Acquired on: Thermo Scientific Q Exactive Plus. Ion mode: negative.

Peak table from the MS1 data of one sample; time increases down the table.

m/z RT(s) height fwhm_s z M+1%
165.023 51 3.7e5 5 - -
114.056 51 3.7e5 7 - -
190.036 51 3.7e5 5 - -
272.078 51 3.6e5 5 - -
305.088 51 3.6e5 2 - -
326.100 51 3.6e5 7 - -
459.136 51 3.5e5 5 - -
289.141 51 3.4e5 7 - -
336.094 51 3.4e5 2 - -
215.067 51 3.3e5 11 - -
112.040 51 3.3e5 3 - -
316.115 51 3.3e5 2 - -
185.093 51 3.2e5 5 - -
246.098 51 3.2e5 3 - -
352.125 51 3.1e5 8 - -
287.054 51 3.0e5 5 - -
300.120 51 3.0e5 4 - -
170.046 51 2.8e5 9 - -
116.035 51 2.8e5 8 - -
346.126 51 2.8e5 3 - -
288.120 51 2.5e5 3 - -
186.041 51 1.0e6 4 - -
357.076 51 8.7e5 5 - -
275.078 51 3.7e5 3 - -
292.140 51 3.6e5 5 - -
201.052 51 3.6e5 6 - -
205.072 51 3.3e5 6 - -
366.104 51 3.3e5 4 - -
222.040 51 3.1e5 4 - -
138.056 51 2.8e5 3 - -
173.009 52 9.5e5 5 - -
185.046 52 4.5e5 5 - -
387.141 52 1.7e5 9 - -
472.167 53 3.1e5 6 - -
431.141 53 2.9e5 4 - -
162.957 53 2.6e5 3 - -
401.131 53 2.4e5 6 - -
98.956 53 1.8e5 9 - -
133.051 54 1.0e6 5 - -
253.093 54 9.7e5 4 - -
180.030 54 9.5e5 3 - -
217.012 54 9.3e5 3 - -
331.115 54 6.7e5 4 - -
172.986 54 5.2e5 4 - -
201.038 54 5.1e5 2 - -
277.060 54 4.7e5 5 - -
413.131 54 4.3e5 5 - -
203.005 54 2.7e5 3 - -
265.093 54 2.6e5 5 - -
244.046 54 1.9e5 5 - -
162.049 54 1.9e5 8 - -
333.077 54 1.8e5 8 - -
171.030 54 1.8e5 5 - -
218.983 54 1.7e5 3 - -
307.151 54 1.3e5 7 - -
274.034 54 1.1e5 5 - -
140.035 54 1.0e5 5 - -
185.009 55 9.2e5 2 - -
179.002 55 8.1e5 5 - -
200.057 55 7.8e5 8 - -
187.025 55 4.8e5 4 - -
226.036 55 3.7e5 4 - -
277.120 55 1.9e5 7 - -
346.162 55 1.9e5 10 - -
279.057 55 1.6e5 4 - -
215.140 55 1.4e5 3 - -
288.092 55 1.4e5 7 - -
297.083 55 5.7e5 6 - -
245.007 55 5.6e5 5 - -
291.102 55 4.4e5 5 - -
229.033 55 4.4e5 5 - -
188.093 55 4.2e5 6 - -
147.066 55 3.6e5 5 - -
186.077 55 2.6e5 4 - -
230.013 55 2.4e5 4 - -
190.952 55 2.3e5 5 - -
174.978 55 2.3e5 4 - -
214.072 55 2.1e5 6 - -
229.021 55 1.5e5 4 - -
183.030 55 1.4e5 5 - -
244.130 55 1.4e5 8 - -
262.039 55 1.3e5 5 - -
239.068 55 1.2e5 5 - -
217.971 55 1.1e5 9 - -
227.018 55 1.1e5 5 - -
286.055 55 9.7e4 6 - -
125.036 56 5.9e5 7 - -
122.025 56 4.1e5 10 - -
211.072 56 3.2e5 9 - -
359.110 56 2.9e5 5 - -
441.125 56 2.6e5 5 - -
302.028 56 2.1e5 4 - -
253.131 56 1.5e5 8 - -
303.012 56 1.5e5 5 - -
202.109 56 1.3e5 5 - -
243.052 56 1.2e5 5 - -
287.089 57 1.0e6 8 - -
257.028 57 9.0e5 5 - -
241.083 57 5.4e5 8 - -
157.051 57 3.8e5 8 - -
184.062 57 3.1e5 7 - -
173.082 57 2.5e5 8 - -
199.061 57 2.4e5 6 - -
500.162 57 2.3e5 5 - -
184.994 57 1.9e5 6 - -
288.997 57 1.9e5 5 - -
229.072 57 1.3e5 7 - -
257.016 57 1.2e5 4 - -
242.991 57 1.1e5 7 - -
200.981 58 1.4e5 6 - -
117.154 58 1.2e5 5 - -
185.007 58 1.1e5 5 - -
277.086 58 4.6e5 9 - -
316.151 58 2.1e5 10 - -
179.039 58 1.2e5 9 - -
201.125 58 1.1e5 6 - -
160.007 58 1.1e5 6 - -
135.045 58 1.1e5 10 - -
153.032 58 9.2e4 6 - -
103.040 59 1.1e6 9 1 5
218.013 59 1.2e5 7 - -
326.125 59 1.0e5 8 - -
355.104 59 1.0e5 7 - -
187.109 60 3.2e5 8 - -
207.088 60 2.3e5 8 - -
218.104 60 1.2e5 13 - -
117.056 61 8.8e4 10 - -
116.929 62 3.5e5 158 - -
158.979 64 4.4e5 9 1 10
174.956 64 2.8e5 13 - -
198.936 68 3.6e5 16 1 3
146.966 68 1.6e5 12 - -
207.931 70 2.7e5 11 - -
88.988 72 9.8e5 4 - -
146.939 72 1.2e5 14 - -
235.926 74 2.9e5 9 - -
134.018 74 2.7e5 6 - -
369.104 76 1.0e6 4 1 13
483.135 76 1.1e5 2 - -
241.058 76 9.3e5 2 - -
163.061 76 9.3e5 2 - -
229.083 76 9.0e5 2 - -
158.046 76 8.8e5 3 - -
119.035 76 8.6e5 2 - -
350.109 76 8.6e5 2 - -
319.115 76 8.5e5 2 - -
169.018 76 8.4e5 2 - -
154.015 76 8.4e5 2 - -
413.130 76 8.0e5 2 - -
405.115 76 7.9e5 3 - -
187.072 76 7.7e5 3 - -
204.088 76 7.3e5 3 - -
216.051 76 7.2e5 3 - -
175.025 76 7.2e5 2 - -
292.104 76 7.1e5 3 - -
207.051 76 7.0e5 2 - -
173.009 76 6.5e5 2 - -
204.051 76 6.3e5 2 - -
167.021 76 6.1e5 3 - -
249.062 76 5.9e5 3 - -
295.067 76 5.8e5 2 - -
173.057 76 5.7e5 2 - -
203.068 76 5.7e5 2 - -
391.099 76 5.6e5 2 - -
563.183 76 5.4e5 2 - -
217.083 76 5.4e5 2 - -
184.073 76 5.3e5 2 - -
251.077 76 5.0e5 3 - -
519.157 76 5.0e5 2 1 22
139.051 76 4.9e5 2 - -
347.110 76 4.9e5 3 - -
193.072 76 4.9e5 2 - -
116.072 76 4.9e5 4 - -
108.020 76 4.8e5 3 - -
306.083 76 4.6e5 2 - -
231.099 76 4.2e5 3 - -
651.199 76 4.2e5 3 - -
201.088 76 4.1e5 2 - -
259.094 76 4.1e5 3 - -
357.104 76 4.1e5 2 - -
234.062 76 4.0e5 2 - -
323.098 76 3.9e5 3 - -
92.025 76 3.9e5 3 - -
185.046 76 3.8e5 2 - -
401.130 76 3.8e5 2 - -
231.062 76 3.8e5 2 - -
185.057 76 3.6e5 2 - -
185.093 76 3.6e5 3 - -
473.151 76 3.6e5 2 - -
110.025 76 3.6e5 2 - -
311.099 76 3.6e5 2 - -
261.073 76 3.5e5 3 - -
85.029 76 3.5e5 3 - -
187.036 76 3.5e5 2 - -
228.099 76 3.4e5 3 - -
305.135 76 3.4e5 3 - -
515.125 76 3.4e5 2 - -
157.014 76 3.3e5 2 - -
252.074 76 3.3e5 2 - -
201.052 76 3.3e5 3 - -
